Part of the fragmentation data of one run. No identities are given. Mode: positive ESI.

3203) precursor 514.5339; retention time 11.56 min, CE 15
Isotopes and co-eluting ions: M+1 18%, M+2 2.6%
strong (>30%): 514.5337 422.4728
medium (5-30%): 423.4794 413.9717 360.1530 350.8655 241.2759 240.2714 240.2623 54.0509

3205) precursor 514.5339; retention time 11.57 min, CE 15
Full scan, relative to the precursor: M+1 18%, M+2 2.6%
strong (>30%): 514.5307
medium (5-30%): 480.8003 451.1983 423.4856 423.4727 422.4735 422.4611 394.1805 374.6635 240.2704

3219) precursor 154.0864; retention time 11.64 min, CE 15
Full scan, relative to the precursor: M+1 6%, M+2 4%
strong (>30%): 154.0884 151.1055 141.0698 95.0584

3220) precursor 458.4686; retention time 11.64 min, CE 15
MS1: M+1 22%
strong (>30%): 458.4701 367.4096 366.4088 279.1271 257.9574 234.1119
medium (5-30%): 355.7436 346.1603 212.2374 146.1016

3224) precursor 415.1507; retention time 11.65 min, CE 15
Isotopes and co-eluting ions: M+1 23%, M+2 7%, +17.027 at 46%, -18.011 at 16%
strong (>30%): 384.9493 338.0651 334.1772 294.1459 249.1231 232.0958 205.1037 204.1028 194.0910 122.0600

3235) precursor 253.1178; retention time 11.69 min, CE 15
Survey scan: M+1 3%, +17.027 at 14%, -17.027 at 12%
strong (>30%): 235.1771 234.9103 193.9745 192.9687 155.0916 137.0855 125.0703 121.0153 115.0581 96.0406

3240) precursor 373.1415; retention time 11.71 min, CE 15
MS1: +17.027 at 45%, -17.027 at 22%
strong (>30%): 345.7686 340.7988 339.0934 316.9141 316.1565 266.9014 239.0757 195.0573 164.8121 119.0853

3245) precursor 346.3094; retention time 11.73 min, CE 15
strong (>30%): 136.0613
medium (5-30%): 346.3121 276.8940 256.2649 254.2479 163.0714 134.8732 133.0116 112.0909 74.0281

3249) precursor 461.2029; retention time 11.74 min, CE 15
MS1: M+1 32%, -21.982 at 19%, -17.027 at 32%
strong (>30%): 378.1377 369.1151 358.8224 310.1389 305.1180 290.3379 189.0860 172.0714 111.0657 103.1062

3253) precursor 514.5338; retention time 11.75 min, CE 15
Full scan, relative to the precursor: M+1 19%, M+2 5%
strong (>30%): 514.5319 422.4740
medium (5-30%): 507.7228 466.6766 457.8435 423.4730 412.7565 241.2729 240.2661 139.0758

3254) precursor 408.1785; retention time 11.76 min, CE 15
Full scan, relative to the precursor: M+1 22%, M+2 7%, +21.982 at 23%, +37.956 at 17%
strong (>30%): 253.1170 208.0940 180.1010 152.1055 135.0817
medium (5-30%): 286.0717 181.1050 163.0744 162.0898 145.0641

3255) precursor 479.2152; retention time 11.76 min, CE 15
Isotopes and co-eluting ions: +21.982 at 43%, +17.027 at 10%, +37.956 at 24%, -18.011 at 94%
strong (>30%): 403.1776 314.8645 307.1292 290.1025 279.1341 251.1371 234.1105 189.0901
medium (5-30%): 427.1451 308.1115

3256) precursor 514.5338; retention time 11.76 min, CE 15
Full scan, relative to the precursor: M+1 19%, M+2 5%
strong (>30%): 514.5370 423.4746 422.4709
medium (5-30%): 373.8210 364.1310 293.7123 270.1134 240.2685 181.1038 162.0531

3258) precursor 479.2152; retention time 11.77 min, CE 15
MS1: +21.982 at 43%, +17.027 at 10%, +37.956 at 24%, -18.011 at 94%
strong (>30%): 379.1670 307.1363 307.1244 279.1319 262.1061 251.1357 217.0861 189.0920 121.0659 93.0697

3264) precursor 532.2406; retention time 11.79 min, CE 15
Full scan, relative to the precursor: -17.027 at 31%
strong (>30%): 532.2347 495.6851 461.4261 401.6647 310.3508 308.2956 229.0045 168.0841 150.0168 91.9871

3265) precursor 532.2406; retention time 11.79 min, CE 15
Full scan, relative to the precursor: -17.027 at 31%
strong (>30%): 484.3061 439.1209 378.1684 378.1574 360.1552 318.1519 315.0805 277.1560 257.1255 210.9469

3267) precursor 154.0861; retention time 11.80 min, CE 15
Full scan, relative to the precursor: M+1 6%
strong (>30%): 154.0881 145.0132 144.9080 142.8585 118.8927 115.0738 110.9275 105.8701 97.8603 77.0559

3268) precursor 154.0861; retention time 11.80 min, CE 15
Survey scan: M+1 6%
strong (>30%): 121.1079 110.9667 80.9351 68.9316 62.9889

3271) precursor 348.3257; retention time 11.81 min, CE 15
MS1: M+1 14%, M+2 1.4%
strong (>30%): 348.3258 332.3180 241.2707 170.1065 149.0553
medium (5-30%): 302.9670 282.8115 260.1287 220.1434 211.0408

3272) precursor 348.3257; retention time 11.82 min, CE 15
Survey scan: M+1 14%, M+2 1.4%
strong (>30%): 348.3282 232.1309 168.1010 136.0613 136.0465
medium (5-30%): 306.1401 272.1221 256.2671 202.0031 168.1049

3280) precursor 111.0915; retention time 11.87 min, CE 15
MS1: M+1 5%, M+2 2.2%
strong (>30%): 97.8792 72.8317

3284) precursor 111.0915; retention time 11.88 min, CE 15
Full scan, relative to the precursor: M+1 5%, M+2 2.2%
strong (>30%): 95.0594

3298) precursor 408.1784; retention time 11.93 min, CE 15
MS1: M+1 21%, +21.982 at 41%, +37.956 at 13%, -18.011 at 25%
strong (>30%): 253.1166 208.0963 180.1039 180.0986 163.0735
medium (5-30%): 225.1238 190.0871 152.1053 135.0814 134.0965

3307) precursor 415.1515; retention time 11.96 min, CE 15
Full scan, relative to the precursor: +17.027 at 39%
strong (>30%): 303.0876 278.0478 277.1192 232.0994 161.9327 159.0844 154.0864 148.1739 148.0900 113.0997

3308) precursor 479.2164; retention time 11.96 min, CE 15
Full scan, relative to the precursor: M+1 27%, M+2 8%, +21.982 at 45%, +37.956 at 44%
strong (>30%): 464.3600 432.1753 307.1281 290.0999 279.1385 251.1377 234.1101 189.0910 175.0769 78.9846

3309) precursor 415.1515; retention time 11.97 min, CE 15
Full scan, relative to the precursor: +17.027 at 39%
strong (>30%): 204.1022
medium (5-30%): 338.1515 316.0946 299.1455 278.1234 233.1041 232.0972 194.8852 161.0990 134.0969

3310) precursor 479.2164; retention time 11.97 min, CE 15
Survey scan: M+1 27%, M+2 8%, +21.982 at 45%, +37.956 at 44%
strong (>30%): 308.1304 307.1268 279.1339 251.1373 234.1124 189.0950 188.1057
medium (5-30%): 412.9786 307.1199 216.1037

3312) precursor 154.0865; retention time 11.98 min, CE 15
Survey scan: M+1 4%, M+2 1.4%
strong (>30%): 143.8996 125.9013 105.9557 75.0154 72.0928 63.0901
medium (5-30%): 141.9725 133.1440 113.9695 89.9343

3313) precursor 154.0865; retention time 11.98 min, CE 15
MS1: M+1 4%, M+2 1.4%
strong (>30%): 154.0875 148.0112 141.1199 126.0222 110.0982 110.0685 95.0481
medium (5-30%): 141.0711

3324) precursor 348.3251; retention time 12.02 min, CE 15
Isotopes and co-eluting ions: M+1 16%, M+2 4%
strong (>30%): 348.3278 323.8619 316.8889 297.0012 171.0575 165.9608 140.1055 125.8670 68.0773 57.9998

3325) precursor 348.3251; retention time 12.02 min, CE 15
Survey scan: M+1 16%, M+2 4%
strong (>30%): 348.3278 252.2897 175.9626 175.0742 151.1035 135.0803
medium (5-30%): 256.2699 255.2497 165.0869 92.0603

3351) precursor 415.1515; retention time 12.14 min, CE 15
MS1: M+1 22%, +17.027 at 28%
strong (>30%): 290.1193 257.0840 234.0939 232.0994 204.1587 204.1050 204.0995 189.0922 188.0712 105.0686

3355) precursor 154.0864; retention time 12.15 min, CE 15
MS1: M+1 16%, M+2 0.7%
strong (>30%): 154.0834 143.0736 113.8762 99.0694

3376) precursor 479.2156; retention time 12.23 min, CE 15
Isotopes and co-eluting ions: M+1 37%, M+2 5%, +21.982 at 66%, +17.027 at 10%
strong (>30%): 462.2604 427.1571 307.1286 286.8782 261.1202 251.1380 234.1121 232.9618 217.0856 189.0914

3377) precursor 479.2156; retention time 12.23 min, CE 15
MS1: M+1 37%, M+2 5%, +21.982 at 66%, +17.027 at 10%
strong (>30%): 427.1544 324.7165 307.1286 279.1336 262.1062 251.1397 234.1118 226.0908 189.0959 189.0897

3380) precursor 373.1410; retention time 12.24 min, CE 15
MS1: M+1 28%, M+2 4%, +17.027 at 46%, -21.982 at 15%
strong (>30%): 320.9521 273.3340 231.8355 230.0486 229.7520 200.1346 180.1044 165.2003 151.0775 129.1038

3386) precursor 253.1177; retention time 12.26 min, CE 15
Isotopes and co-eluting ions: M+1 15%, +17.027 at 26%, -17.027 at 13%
strong (>30%): 209.0725 207.8955 194.0667 183.0385 180.1070 180.1006 164.8996 162.0894 142.1092 138.9537

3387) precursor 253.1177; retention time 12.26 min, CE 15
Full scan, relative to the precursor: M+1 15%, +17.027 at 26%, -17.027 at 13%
strong (>30%): 234.2601 209.0847 208.0935 182.9261 178.0072 177.0875 156.0733 152.1096 135.0816 117.0700

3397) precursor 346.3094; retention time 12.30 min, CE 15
strong (>30%): 276.8940 268.9580 257.2716 254.2487 209.0998 166.0981 135.0827 95.0856 91.0550 79.0546

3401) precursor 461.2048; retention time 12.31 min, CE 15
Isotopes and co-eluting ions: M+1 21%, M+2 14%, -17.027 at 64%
strong (>30%): 388.0627 382.7278 346.6893 335.2293 307.1241 258.8987 231.0746 189.0921 133.9879 119.0496

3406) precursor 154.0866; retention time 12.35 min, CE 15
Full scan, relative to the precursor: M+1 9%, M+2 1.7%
strong (>30%): 140.0464 126.1023
medium (5-30%): 110.0798

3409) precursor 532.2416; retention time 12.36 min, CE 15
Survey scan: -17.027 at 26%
strong (>30%): 464.4315 414.9840 413.3629 378.1651 362.1145 353.1309 347.6531 177.7885 157.8299 148.9845

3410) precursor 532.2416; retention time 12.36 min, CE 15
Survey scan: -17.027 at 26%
strong (>30%): 518.8803 517.9388 477.1928 441.8514 441.2782 360.1573 313.6703 300.0980 186.0200 166.1279

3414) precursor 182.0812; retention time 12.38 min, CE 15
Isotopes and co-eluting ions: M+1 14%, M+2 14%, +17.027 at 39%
strong (>30%): 168.0468 166.0889 154.0847 150.0384 123.0919 106.0687 101.8974 98.9836 98.0604 95.0606

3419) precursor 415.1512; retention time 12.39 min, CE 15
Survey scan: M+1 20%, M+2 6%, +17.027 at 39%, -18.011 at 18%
strong (>30%): 323.1574 254.8184 232.0950 204.1012 194.0777 177.8992 155.0565 145.1071 120.0441 79.9852

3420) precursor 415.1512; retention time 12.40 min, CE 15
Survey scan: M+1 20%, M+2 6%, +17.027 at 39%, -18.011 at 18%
strong (>30%): 361.1938 249.1242 232.0971 204.1017 189.0901 174.0619
medium (5-30%): 353.6609 317.2440 260.0919 148.0747

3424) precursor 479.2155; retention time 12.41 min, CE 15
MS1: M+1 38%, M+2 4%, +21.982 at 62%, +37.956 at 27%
strong (>30%): 393.1422 307.1299 290.1016 262.1085 261.1256 251.1364 234.1110 216.1009 189.0901 145.1020

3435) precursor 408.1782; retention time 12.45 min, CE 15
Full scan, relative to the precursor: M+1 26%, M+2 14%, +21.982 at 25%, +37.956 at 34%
strong (>30%): 253.1169 208.0967 180.1010 135.0801
medium (5-30%): 190.0862 181.1063 163.0751 162.0908 137.0978 93.0717

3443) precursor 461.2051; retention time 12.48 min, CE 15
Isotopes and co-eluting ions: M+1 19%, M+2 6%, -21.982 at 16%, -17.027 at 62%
strong (>30%): 438.1641 306.0756 251.1423 249.8273 245.0914 237.1157 211.7646 206.1196 147.9841 78.9827

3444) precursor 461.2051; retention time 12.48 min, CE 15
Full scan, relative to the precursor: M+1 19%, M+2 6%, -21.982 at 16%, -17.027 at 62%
strong (>30%): 417.7953 388.7239 307.1310 300.0450 280.1428 279.1307 190.0853 189.0901
medium (5-30%): 277.0974 198.0184

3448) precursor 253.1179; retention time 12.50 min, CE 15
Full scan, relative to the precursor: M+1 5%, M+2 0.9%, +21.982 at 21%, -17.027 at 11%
strong (>30%): 211.0952 181.9007 172.0995 135.0783 134.0989 123.0811 120.0031 119.0870 79.0853 50.0481

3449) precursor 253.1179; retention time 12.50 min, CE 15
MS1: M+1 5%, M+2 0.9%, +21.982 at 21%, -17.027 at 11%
strong (>30%): 246.2459 210.1828 194.0814 180.1037 166.9636 163.0757 147.0795 130.8739 121.0744 105.0703

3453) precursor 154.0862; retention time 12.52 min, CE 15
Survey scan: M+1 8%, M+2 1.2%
strong (>30%): 154.0891 152.0594 147.0475 132.8964 127.0567 118.8613 114.0668 104.0356 85.0845 51.0477

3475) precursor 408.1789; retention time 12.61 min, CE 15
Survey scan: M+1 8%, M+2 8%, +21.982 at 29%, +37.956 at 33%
strong (>30%): 208.0967 191.0699 180.1014 135.0808
medium (5-30%): 356.1130 286.0715 253.1186 225.1202 190.0883 121.0663

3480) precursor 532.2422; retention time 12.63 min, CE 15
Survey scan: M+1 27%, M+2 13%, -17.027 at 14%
strong (>30%): 523.6578 454.1783 421.1116 418.1685 415.1859 378.1685 361.1439 333.1427 326.9639 305.1481

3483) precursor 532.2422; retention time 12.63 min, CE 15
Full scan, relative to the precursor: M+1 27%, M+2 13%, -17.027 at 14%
strong (>30%): 497.9954 471.1790 469.6913 465.1693 395.1929 344.1302 315.1326 304.1747 242.1189 145.0978

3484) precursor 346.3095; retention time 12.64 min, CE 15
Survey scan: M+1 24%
strong (>30%): 346.3119 256.2649 254.2565 254.2501 211.2083 202.1091 163.0775 115.0560 93.0701 91.0553

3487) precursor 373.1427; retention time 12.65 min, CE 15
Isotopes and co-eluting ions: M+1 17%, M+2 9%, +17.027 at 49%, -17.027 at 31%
strong (>30%): 284.0693 277.7929 269.7713 191.0712 173.0365 123.8548 121.0637 65.0513 63.0787 63.0571

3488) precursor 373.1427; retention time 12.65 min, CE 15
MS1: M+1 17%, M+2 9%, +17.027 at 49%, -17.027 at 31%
strong (>30%): 314.1031 283.2820 250.1442 235.2526 218.9997 193.0791 183.0516 136.0854 116.0359 93.0718

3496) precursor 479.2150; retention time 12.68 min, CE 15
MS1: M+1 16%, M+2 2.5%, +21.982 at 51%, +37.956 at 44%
strong (>30%): 475.0067 432.1747 427.1485 307.1312 307.1255 279.1363 234.1111 217.0873 206.1173 189.0902

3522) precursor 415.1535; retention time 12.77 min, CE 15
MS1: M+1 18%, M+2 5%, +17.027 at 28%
strong (>30%): 387.3348 357.8164 260.0920 250.0522 249.1286 232.0986 232.0918 204.1048 108.0439 105.0682

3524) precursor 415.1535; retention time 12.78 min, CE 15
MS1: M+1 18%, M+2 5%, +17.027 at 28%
strong (>30%): 359.2275 302.8862 277.1041 271.1631 232.0961 204.1021 173.0932 161.0970 150.0545 143.0855

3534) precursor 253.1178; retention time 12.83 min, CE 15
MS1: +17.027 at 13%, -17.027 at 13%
strong (>30%): 244.7755 218.9196 182.0866 166.8695 152.0685 131.0467 120.0777 117.0750 95.0853 95.0743

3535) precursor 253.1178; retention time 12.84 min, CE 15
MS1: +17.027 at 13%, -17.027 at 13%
strong (>30%): 240.7516 200.9371 163.0786 158.9798 150.0583 143.8892 135.0785 133.1012 79.0536 77.0373

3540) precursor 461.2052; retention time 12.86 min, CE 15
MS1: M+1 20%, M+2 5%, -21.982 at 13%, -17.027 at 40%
strong (>30%): 351.1333 343.4088 323.1167 289.0052 262.1308 244.9562 215.1756 189.0910 174.0895 170.8718

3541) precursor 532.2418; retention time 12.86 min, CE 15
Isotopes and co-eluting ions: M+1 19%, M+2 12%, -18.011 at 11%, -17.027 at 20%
strong (>30%): 521.4318 378.1626 360.1586 349.1764 343.1244 316.1346 305.1444 288.1270 227.0761 154.0876

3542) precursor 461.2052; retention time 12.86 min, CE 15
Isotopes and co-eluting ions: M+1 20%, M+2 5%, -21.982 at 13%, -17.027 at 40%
strong (>30%): 408.1609 347.0907 294.0836 279.1315 278.1358 277.1010 251.1448 235.1147 206.0086 189.0914

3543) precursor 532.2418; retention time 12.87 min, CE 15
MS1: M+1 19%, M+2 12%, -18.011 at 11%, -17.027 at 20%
strong (>30%): 481.1625 443.6829 402.1621 378.1670 305.1500 283.1150 281.0538 268.9191 242.1212 202.0871

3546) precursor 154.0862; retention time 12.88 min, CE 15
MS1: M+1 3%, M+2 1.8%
strong (>30%): 154.0860 111.0566 110.0685 109.0353

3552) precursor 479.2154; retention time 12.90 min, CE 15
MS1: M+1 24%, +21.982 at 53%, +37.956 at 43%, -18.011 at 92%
strong (>30%): 307.1353 307.1282 279.1315 262.1068 251.1418 217.0832 189.0913
medium (5-30%): 431.6758 376.1605 308.1167

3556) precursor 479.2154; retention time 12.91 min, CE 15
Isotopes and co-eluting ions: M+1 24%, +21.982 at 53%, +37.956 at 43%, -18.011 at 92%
strong (>30%): 442.6743 307.1321 307.1254 263.1116 262.1095 234.1118 217.0865 189.0908 161.0963 121.0635

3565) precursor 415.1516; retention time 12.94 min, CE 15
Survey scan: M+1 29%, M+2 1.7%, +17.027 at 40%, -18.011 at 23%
strong (>30%): 260.0935 249.1243 232.0967 204.1012 189.0923 174.0981 122.0601
medium (5-30%): 286.0579 206.1152 202.0843

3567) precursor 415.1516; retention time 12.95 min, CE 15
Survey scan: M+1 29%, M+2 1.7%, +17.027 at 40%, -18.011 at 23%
strong (>30%): 317.8731 278.0981 247.0988 234.1124 232.0952 204.1018 176.1061 123.0607
medium (5-30%): 194.8837 136.0770

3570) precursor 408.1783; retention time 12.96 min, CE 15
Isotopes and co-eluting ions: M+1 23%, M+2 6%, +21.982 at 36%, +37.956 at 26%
strong (>30%): 253.1199 208.0963 180.1003 163.0746 135.0798
medium (5-30%): 191.0695 164.1063 162.0929 152.1071 135.0850

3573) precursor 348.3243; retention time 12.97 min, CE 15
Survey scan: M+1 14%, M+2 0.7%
strong (>30%): 348.3273
medium (5-30%): 330.1522 274.0908 266.9590 256.2639 254.7375 229.9008 196.0962 175.2200 138.8505

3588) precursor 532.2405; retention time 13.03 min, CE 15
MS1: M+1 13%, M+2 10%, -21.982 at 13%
strong (>30%): 481.1854 469.4323 464.1697 360.9097 360.1578 310.1290 306.8603 288.1221 223.1100 220.0940

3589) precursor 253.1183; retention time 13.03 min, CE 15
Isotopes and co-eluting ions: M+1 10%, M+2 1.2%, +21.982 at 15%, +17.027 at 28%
strong (>30%): 236.9334 225.0903 223.0591 212.0970 208.0968 182.9221 180.1044 135.0799 107.0847 96.0689

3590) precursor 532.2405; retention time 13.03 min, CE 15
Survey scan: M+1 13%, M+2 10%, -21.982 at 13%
strong (>30%): 495.7052 478.2743 455.6960 438.6925 438.5052 431.2129 361.1340 359.9519 333.1426 243.0974

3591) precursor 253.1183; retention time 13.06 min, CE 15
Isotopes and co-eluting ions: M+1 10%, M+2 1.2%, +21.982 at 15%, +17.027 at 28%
strong (>30%): 234.9777 221.0781 220.0805 208.1020 162.0901 152.1071 138.9511 136.0785 133.1018 80.0499

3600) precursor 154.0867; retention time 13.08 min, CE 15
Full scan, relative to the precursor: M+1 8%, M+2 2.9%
strong (>30%): 154.0846 141.1130 137.0792 116.9647 115.0536 109.0664 94.0610 65.0194 64.0765 61.0556

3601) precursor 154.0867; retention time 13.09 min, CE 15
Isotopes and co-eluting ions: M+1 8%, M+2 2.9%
strong (>30%): 145.8860 60.0296
medium (5-30%): 154.0840 128.0626 122.9552

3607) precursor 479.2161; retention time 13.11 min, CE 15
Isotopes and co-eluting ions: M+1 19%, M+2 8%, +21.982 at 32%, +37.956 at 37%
strong (>30%): 430.1508 308.1364 307.1257 290.1021 279.1323 234.1081 217.1040 216.1015 188.1072 152.0674

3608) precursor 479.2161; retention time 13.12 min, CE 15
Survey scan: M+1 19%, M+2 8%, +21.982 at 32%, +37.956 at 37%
strong (>30%): 425.4490 307.1286 290.1046 279.1325 251.1392 234.1105 217.0887 216.1016 189.0920 161.0971

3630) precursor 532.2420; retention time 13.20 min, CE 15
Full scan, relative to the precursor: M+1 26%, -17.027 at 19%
strong (>30%): 532.2406 519.9656 472.5278 470.6584 430.8430 378.1645 362.1385 315.1349 260.1278 186.0242

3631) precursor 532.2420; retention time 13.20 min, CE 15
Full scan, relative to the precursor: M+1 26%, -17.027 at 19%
strong (>30%): 492.1936 476.1746 426.6774 415.6708 397.3297 395.0890 376.8944 360.1547 281.0504 81.0695

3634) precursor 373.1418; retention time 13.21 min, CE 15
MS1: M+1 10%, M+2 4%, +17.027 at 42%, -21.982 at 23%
strong (>30%): 332.0857 328.3206 308.8059 281.0766 269.9838 208.0957 192.0703 186.0584 162.0915 76.0798

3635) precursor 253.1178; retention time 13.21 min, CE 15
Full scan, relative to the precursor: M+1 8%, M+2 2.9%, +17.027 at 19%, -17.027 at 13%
strong (>30%): 218.9192 208.0966 202.9481 187.0482 180.1015 153.0707 145.0661 135.0804 93.0690 65.0382

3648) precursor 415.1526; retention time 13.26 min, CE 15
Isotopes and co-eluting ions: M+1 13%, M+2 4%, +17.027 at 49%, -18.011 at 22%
strong (>30%): 397.1449 260.0939 255.1039 249.2188 249.1217 232.1004 204.1003 198.0888 189.0910 150.0526

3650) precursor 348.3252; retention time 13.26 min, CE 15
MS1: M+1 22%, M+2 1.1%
strong (>30%): 348.3244 346.0946 222.1203 198.9180 173.9182 91.0545
medium (5-30%): 288.0708 200.1431 141.0743 121.0661

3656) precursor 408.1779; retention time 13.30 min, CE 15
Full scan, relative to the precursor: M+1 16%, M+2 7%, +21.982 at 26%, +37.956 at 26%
strong (>30%): 253.1184 208.0968 180.1018 135.0812
medium (5-30%): 392.1461 380.3946 320.3231 225.1244 163.0760 93.0719

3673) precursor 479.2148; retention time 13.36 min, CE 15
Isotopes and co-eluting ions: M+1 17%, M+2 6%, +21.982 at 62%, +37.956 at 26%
strong (>30%): 307.1300 279.1343 262.1276 251.1396 234.1141 217.0899 206.1190 189.0893
medium (5-30%): 290.1078 173.0586

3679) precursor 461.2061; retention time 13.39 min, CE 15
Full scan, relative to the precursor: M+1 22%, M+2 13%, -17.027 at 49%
strong (>30%): 445.1735 432.8103 396.0148 380.0999 365.7768 307.1286 297.8457 265.9048 119.0807 87.9277

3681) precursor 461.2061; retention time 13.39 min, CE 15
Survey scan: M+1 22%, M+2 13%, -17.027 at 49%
strong (>30%): 461.2017 456.4130 347.1403 313.0233 303.0991 287.9746 262.1089 172.9302 171.0761 152.0695

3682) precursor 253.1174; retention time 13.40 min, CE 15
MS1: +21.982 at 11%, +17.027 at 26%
strong (>30%): 236.0536 218.9218 218.9166 197.1314 194.0674 190.0879 189.0892 179.1072 155.0893 120.0794

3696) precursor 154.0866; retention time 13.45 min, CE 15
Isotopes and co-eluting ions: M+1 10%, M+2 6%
strong (>30%): 146.1140 140.1102 138.8159 88.9496 87.0924 77.9663 71.9592 65.9771 60.0701
medium (5-30%): 74.9336

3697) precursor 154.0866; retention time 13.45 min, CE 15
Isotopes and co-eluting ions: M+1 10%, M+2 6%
strong (>30%): 139.1237 129.0725 109.9393 98.0579 79.9295

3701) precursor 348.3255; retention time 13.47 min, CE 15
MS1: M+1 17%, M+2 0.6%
strong (>30%): 348.3265 332.2119 279.0619 249.0009 212.2095
medium (5-30%): 258.9507 164.0783 140.1061 123.0884 110.1020

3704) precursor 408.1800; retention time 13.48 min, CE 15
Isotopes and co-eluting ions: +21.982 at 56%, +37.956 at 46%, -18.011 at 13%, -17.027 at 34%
strong (>30%): 253.1175 208.0943 180.1018 135.0814
medium (5-30%): 239.9929 207.1115 192.7894 163.0771 162.0932 152.1067

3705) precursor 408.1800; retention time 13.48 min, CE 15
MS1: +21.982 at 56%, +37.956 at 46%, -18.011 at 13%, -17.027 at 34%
strong (>30%): 253.1152 208.0962 180.1068 180.1011 135.0813
medium (5-30%): 236.0940 208.1126 166.0869 137.0979 78.9862

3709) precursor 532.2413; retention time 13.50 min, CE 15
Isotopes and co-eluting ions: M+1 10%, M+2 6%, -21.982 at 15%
strong (>30%): 426.1428 423.8848 378.1721 373.4126 306.0317 281.0496 244.1311 227.8345 186.0257 145.0609

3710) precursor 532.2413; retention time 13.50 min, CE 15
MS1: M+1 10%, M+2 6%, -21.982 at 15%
strong (>30%): 532.2403 491.9099 479.6971 410.6705 378.1661 333.1394 270.1129 170.1068 152.0724 129.0701

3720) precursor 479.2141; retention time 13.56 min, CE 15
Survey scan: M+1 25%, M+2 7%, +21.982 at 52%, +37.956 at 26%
strong (>30%): 415.8975 308.1329 307.1287 279.1315 262.1020 252.1249 251.1293 189.0893 161.0947
medium (5-30%): 409.4996

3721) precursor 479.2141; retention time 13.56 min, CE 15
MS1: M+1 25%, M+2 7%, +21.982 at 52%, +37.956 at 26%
strong (>30%): 387.8328 307.1315 307.1247 279.1340 279.1287 262.1068 251.1375 234.1121 217.0849 189.0908

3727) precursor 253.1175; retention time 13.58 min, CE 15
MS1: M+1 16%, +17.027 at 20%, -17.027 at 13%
strong (>30%): 218.9194 218.9125 214.9852 207.1159 207.0996 199.0264 193.0845 165.9699 137.0971 127.0518

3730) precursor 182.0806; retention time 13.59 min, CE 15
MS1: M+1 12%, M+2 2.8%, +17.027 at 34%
strong (>30%): 154.0889 154.0837 142.0625 91.0643 85.0839
medium (5-30%): 150.0359 130.0741 124.0729 122.0975

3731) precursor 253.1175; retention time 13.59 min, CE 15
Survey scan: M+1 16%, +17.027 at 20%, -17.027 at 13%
strong (>30%): 226.0771 225.1137 209.1259 193.1306 178.0876 148.0766 138.0501 132.1097 105.0695 102.8482

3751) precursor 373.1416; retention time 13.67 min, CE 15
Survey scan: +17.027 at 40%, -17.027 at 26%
strong (>30%): 315.1862 275.3393 270.8860 263.2350 175.0800 136.1115 119.0312 107.9372 103.9176 70.0636

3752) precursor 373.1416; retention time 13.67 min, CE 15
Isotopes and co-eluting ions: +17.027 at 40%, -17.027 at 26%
strong (>30%): 358.0961 284.0947 282.2732 248.2117 247.0905 238.0898 188.9841 135.0803 121.0637 119.0846

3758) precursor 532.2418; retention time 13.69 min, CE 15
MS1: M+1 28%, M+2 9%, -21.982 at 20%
strong (>30%): 441.7739 429.7457 397.8203 315.1337 275.1214 270.1135 163.0754 143.0986 78.0029 63.9502

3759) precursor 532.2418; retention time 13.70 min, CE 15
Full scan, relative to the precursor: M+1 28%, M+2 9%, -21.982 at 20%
strong (>30%): 522.7807 512.7148 378.1627 333.1469 305.1533 288.1214 287.1384 281.0503 228.0739 194.2084

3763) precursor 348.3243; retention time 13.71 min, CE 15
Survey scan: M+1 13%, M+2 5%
strong (>30%): 348.3206 278.8722 198.9174 91.0552
medium (5-30%): 323.1531 300.8557 265.1528 248.7514 247.7299 133.0685

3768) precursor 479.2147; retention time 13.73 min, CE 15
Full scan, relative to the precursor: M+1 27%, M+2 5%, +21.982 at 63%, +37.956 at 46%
strong (>30%): 445.1791 390.1681 307.1280 290.1011 262.1080 234.1096 209.8800 189.0902 175.0765 110.1212

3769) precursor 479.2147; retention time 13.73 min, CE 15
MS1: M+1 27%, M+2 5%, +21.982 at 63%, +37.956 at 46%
strong (>30%): 279.1323 217.0834 189.0922
medium (5-30%): 340.0901 337.1248 307.1303 261.1211 251.1418 197.0957 119.0866

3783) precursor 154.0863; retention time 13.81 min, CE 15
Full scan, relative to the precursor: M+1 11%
strong (>30%): 154.0892 152.0599 127.9349 69.0567

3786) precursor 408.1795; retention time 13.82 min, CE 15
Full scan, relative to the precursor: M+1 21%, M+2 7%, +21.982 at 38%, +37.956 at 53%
strong (>30%): 208.0965 180.1024 163.0743
medium (5-30%): 225.1224 208.0913 197.2131 152.1091 135.0827 120.0821 108.0704

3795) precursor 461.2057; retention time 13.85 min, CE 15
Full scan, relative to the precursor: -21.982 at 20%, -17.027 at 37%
strong (>30%): 416.4996 365.1224 342.9295 279.1329 251.1371 247.0390 243.1101 242.9268 234.1152 189.0913

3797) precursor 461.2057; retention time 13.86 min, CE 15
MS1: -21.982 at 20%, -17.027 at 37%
strong (>30%): 361.1628 307.1292 289.1149 279.1277 278.0767 262.1032 206.1185 182.0974 145.1010 132.0836

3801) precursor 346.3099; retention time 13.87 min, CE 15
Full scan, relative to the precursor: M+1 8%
strong (>30%): 346.3081 256.2605 255.2519 180.7898 124.9430 107.0865 80.9007
medium (5-30%): 211.2099 121.0613 85.1149

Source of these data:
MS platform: Waters SYNAPT G2-S
